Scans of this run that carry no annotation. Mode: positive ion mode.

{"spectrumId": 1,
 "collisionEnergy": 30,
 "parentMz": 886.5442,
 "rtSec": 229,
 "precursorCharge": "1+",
 "mz_values": [184.0732, 185.0768],
 "intensity_values": [100, 3]}

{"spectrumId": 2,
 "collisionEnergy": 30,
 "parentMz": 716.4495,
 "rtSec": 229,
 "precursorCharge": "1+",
 "mz_values": [86.0964, 89.0596, 133.0861, 184.0732, 185.0774, 716.4439],
 "intensity_values": [3, 3, 5, 100, 3, 6]}

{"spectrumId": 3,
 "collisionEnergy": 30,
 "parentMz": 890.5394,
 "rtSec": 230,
 "mz_values": [125.0001, 184.0731, 185.0765, 707.4495],
 "intensity_values": [2, 100, 2, 2]}

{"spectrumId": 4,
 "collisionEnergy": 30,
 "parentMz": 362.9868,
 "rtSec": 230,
 "mz_values": [97.0643, 99.0437, 115.0756, 118.0561, 123.1170, 181.8154, 202.1076],
 "intensity_values": [38, 54, 35, 36, 100, 30, 52]}

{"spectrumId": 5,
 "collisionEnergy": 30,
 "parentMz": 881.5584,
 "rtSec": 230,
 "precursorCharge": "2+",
 "mz_values": [166.1587, 184.0523, 184.0732, 184.1700, 185.0768, 202.1078, 246.1326, 285.1810, 328.2117, 385.2679, 529.3136, 617.9072, 658.9427, 698.4521, 730.9656, 832.0308, 881.5582, 1434.9016],
 "intensity_values": [4, 5, 100, 8, 9, 5, 13, 4, 4, 5, 4, 5, 7, 8, 5, 4, 40, 5]}

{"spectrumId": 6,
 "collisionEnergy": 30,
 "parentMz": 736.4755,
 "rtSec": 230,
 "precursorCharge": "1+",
 "mz_values": [86.0967, 184.0522, 184.0733, 185.0765, 554.3895],
 "intensity_values": [4, 4, 100, 11, 3]}

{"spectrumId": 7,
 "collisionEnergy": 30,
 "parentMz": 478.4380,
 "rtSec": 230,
 "mz_values": [79.8723, 88.1119, 95.0851, 163.1478, 291.8313, 423.0888, 478.4378],
 "intensity_values": [4, 4, 6, 4, 3, 3, 100]}

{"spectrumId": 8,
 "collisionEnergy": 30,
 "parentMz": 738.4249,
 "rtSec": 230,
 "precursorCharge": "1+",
 "mz_values": [86.0964, 102.1279, 184.0732, 185.0768, 555.3698],
 "intensity_values": [4, 3, 100, 2, 4]}

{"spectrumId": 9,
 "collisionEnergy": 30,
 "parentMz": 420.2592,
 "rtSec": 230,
 "mz_values": [88.1118, 95.0852, 99.0437, 171.1375, 184.0736, 294.7255],
 "intensity_values": [83, 80, 100, 92, 92, 63]}

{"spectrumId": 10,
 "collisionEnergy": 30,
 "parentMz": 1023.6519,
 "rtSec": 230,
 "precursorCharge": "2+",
 "mz_values": [166.1590, 184.1697, 202.1073, 285.1812, 302.1977, 385.2698, 386.2724, 831.5160, 832.0157, 832.5219, 872.5555, 873.0568, 973.6099, 1023.6531, 1578.9453, 1579.9366, 1863.1262, 1864.1589],
 "intensity_values": [9, 30, 12, 8, 5, 12, 5, 6, 7, 6, 12, 9, 8, 100, 7, 6, 9, 7]}

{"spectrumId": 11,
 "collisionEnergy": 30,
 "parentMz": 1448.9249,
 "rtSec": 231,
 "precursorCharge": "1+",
 "mz_values": [166.1586, 184.1695, 216.1229, 285.1814, 298.2006, 367.2579, 385.2710, 467.3469, 499.3038, 581.3784, 668.4464, 750.5250, 782.4789, 864.5563, 951.6219, 1065.6647, 1147.7350, 1448.9242],
 "intensity_values": [14, 27, 15, 12, 16, 6, 9, 8, 9, 8, 8, 6, 7, 7, 6, 9, 7, 100]}

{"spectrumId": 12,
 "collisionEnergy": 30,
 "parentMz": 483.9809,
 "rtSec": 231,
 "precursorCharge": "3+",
 "mz_values": [159.0659, 184.1314, 202.1079, 216.1227, 283.1773, 284.1823, 284.6837, 285.1851, 334.7300, 335.2303, 378.9099, 391.7458, 412.2737, 412.6076, 420.9471, 483.9817, 526.3246, 585.3740],
 "intensity_values": [21, 21, 40, 38, 22, 42, 100, 64, 42, 18, 26, 22, 58, 56, 18, 69, 22, 36]}

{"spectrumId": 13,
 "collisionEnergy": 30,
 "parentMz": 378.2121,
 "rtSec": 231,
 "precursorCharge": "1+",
 "mz_values": [89.0594, 90.9525, 99.0440, 178.9715, 184.0732, 185.1919, 201.7740],
 "intensity_values": [29, 36, 79, 33, 100, 33, 31]}

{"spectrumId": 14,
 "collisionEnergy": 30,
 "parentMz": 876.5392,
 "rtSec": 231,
 "mz_values": [124.9996, 184.0732, 185.0769, 693.4692, 876.5384],
 "intensity_values": [2, 100, 3, 4, 3]}

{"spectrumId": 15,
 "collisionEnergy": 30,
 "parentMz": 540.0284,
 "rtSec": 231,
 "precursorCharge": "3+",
 "mz_values": [160.5488, 169.5423, 202.1072, 284.1850, 284.6835, 285.1827, 325.7195, 327.2017, 334.7292, 335.2281, 375.7680, 376.2677, 476.3192, 476.8136, 540.0285, 585.3751, 586.3829, 868.5462],
 "intensity_values": [12, 12, 28, 21, 30, 13, 16, 52, 46, 31, 22, 13, 27, 13, 100, 15, 16, 22]}

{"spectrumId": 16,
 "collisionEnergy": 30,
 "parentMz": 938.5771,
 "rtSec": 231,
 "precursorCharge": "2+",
 "mz_values": [166.1579, 184.0732, 184.1693, 202.1075, 216.1227, 284.1863, 285.1815, 298.2008, 385.2689, 485.2888, 689.9289, 690.4258, 746.9437, 788.4861, 831.5171, 832.0152, 938.5746, 1578.9506],
 "intensity_values": [15, 53, 26, 22, 52, 11, 18, 17, 11, 8, 9, 10, 8, 11, 10, 14, 100, 13]}

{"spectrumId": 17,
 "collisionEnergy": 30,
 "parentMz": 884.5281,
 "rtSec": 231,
 "mz_values": [184.0731, 185.0767, 884.5370],
 "intensity_values": [100, 3, 3]}

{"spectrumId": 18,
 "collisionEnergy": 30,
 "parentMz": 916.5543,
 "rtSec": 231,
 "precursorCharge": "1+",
 "mz_values": [184.0731, 185.0769],
 "intensity_values": [100, 3]}

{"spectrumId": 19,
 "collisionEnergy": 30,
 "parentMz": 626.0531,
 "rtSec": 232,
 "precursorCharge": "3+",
 "mz_values": [202.1078, 216.1223, 284.1848, 284.6855, 325.7219, 334.7283, 335.2285, 385.2747, 391.7418, 406.7495, 485.2934, 554.6827, 555.0176, 555.3475, 605.3501, 626.0519, 789.9822, 847.5122],
 "intensity_values": [48, 63, 15, 17, 13, 18, 12, 16, 13, 14, 14, 21, 20, 17, 13, 100, 12, 11]}

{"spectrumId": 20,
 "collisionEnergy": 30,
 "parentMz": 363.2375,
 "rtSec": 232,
 "mz_values": [50.4645, 78.8579, 84.3015, 88.1424, 95.0848, 121.1014],
 "intensity_values": [90, 80, 90, 81, 100, 93]}

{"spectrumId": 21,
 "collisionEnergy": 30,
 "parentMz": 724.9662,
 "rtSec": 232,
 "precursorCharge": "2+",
 "mz_values": [184.0731, 184.1695, 202.1073, 216.1230, 285.1828, 298.2019, 375.7665, 426.2737, 467.3127, 476.3178, 517.3568, 574.3745, 617.9072, 618.4076, 674.9286, 724.9663, 868.5593, 1151.7385],
 "intensity_values": [100, 25, 17, 31, 12, 10, 11, 11, 12, 20, 13, 11, 18, 14, 9, 92, 12, 11]}

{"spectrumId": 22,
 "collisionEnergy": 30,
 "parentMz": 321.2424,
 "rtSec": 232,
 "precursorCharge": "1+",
 "mz_values": [85.9930, 93.0962, 95.0856, 321.2393],
 "intensity_values": [39, 39, 100, 59]}

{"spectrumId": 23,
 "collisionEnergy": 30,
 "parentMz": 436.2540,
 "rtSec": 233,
 "mz_values": [65.0718, 73.0132, 107.6000, 111.2516, 152.1491],
 "intensity_values": [100, 83, 82, 77, 89]}

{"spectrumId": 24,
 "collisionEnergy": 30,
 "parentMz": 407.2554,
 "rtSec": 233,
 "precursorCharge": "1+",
 "mz_values": [89.0598, 127.0149, 165.0312, 184.0745, 193.8566, 195.1231, 221.8545, 248.0283, 264.9645],
 "intensity_values": [100, 80, 66, 54, 41, 79, 42, 39, 48]}

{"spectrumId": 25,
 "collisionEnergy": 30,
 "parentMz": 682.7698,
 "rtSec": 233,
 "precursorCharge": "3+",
 "mz_values": [184.0735, 184.1700, 202.1081, 325.7222, 326.2239, 334.7288, 375.7696, 385.2693, 406.7523, 476.3159, 476.8208, 499.3397, 548.3367, 623.3335, 649.7444, 682.7697, 790.4814, 931.5623],
 "intensity_values": [28, 17, 14, 9, 6, 8, 8, 7, 8, 17, 6, 17, 9, 18, 7, 100, 7, 7]}

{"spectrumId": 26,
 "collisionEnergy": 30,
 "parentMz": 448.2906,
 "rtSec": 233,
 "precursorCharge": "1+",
 "mz_values": [88.1117, 233.9687, 248.9301],
 "intensity_values": [100, 24, 25]}

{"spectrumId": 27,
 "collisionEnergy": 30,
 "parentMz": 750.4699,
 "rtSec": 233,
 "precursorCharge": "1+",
 "mz_values": [86.0963, 104.1066, 184.0730, 185.0779, 596.2921, 691.3657, 750.4635],
 "intensity_values": [5, 2, 100, 3, 2, 2, 5]}

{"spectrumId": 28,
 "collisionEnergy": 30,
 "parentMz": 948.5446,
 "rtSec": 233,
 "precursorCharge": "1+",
 "mz_values": [124.9987, 151.9489, 184.0524, 184.0732, 185.0770],
 "intensity_values": [2, 2, 5, 100, 3]}

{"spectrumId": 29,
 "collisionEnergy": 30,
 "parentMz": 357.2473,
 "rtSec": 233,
 "mz_values": [83.0854, 184.0740, 245.1169, 279.9034, 301.1800, 302.2665, 323.2880],
 "intensity_values": [27, 100, 47, 24, 81, 25, 22]}

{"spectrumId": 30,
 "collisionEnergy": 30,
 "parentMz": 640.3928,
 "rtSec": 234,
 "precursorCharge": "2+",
 "mz_values": [184.0731, 202.1072, 216.1228, 284.6832, 285.1820, 298.2012, 325.7224, 391.7435, 426.2721, 432.7827, 433.2837, 485.2854, 499.2983, 533.3325, 533.8340, 640.3911, 699.4062, 982.5831],
 "intensity_values": [20, 27, 100, 26, 20, 27, 21, 32, 15, 31, 13, 19, 13, 59, 31, 84, 14, 26]}

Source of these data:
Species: Caenorhabditis elegans
Mass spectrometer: Thermo Orbitrap ID-X Tribrid
Study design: Lipidomics of C. elegans comparing wild type, osm-8 null mutants and osm-8; ptr-23 double mutants grown under isotonic conditions. The study asks how skin-expressed osm-8 and ptr-23 alter lysosomal lipids such as BMP.
Medium: NGM plates with OP50, 51 mM NaCl
Time: day 1 adult
Genotype: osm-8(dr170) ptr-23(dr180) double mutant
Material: whole worms (day 1 adults)
Method: positive mode lipidomics, C18
Title: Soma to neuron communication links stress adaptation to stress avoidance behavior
